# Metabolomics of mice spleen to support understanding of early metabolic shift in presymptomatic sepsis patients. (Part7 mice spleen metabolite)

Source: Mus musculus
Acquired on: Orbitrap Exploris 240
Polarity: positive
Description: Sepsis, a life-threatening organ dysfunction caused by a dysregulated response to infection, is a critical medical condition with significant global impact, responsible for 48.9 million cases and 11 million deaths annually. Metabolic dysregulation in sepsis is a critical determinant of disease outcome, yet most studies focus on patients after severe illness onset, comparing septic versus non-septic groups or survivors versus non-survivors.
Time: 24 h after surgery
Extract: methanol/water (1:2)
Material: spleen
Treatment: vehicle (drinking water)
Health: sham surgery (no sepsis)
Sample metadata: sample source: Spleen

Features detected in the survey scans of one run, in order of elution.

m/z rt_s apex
772.603 425 5.3e5
902.262 425 5.1e5
901.261 425 5.0e5
751.218 425 4.0e5
940.184 425 4.0e5
656.621 425 3.6e5
705.473 425 3.3e5
769.152 426 2.4e6
845.966 426 2.2e6
846.067 426 2.0e6
769.243 426 2.0e6
769.334 426 1.8e6
845.866 426 1.7e6
770.608 426 1.7e6
770.517 426 1.6e6
769.425 426 1.5e6
845.766 426 1.4e6
770.426 426 1.4e6
846.167 426 1.3e6
706.308 426 1.1e6
706.392 426 1.1e6
768.969 426 1.1e6
484.313 426 1.0e6
705.140 426 9.2e5
770.700 426 9.0e5
777.729 426 8.7e5
705.057 426 8.6e5
489.315 426 8.5e5
847.268 426 8.2e5
706.476 426 8.2e5
806.168 426 8.1e5
706.225 426 7.9e5
847.369 426 7.8e5
933.274 426 7.7e5
358.270 426 7.6e5
847.468 426 7.4e5
847.568 426 7.1e5
933.474 426 6.9e5
705.307 426 6.8e5
763.391 426 6.5e5
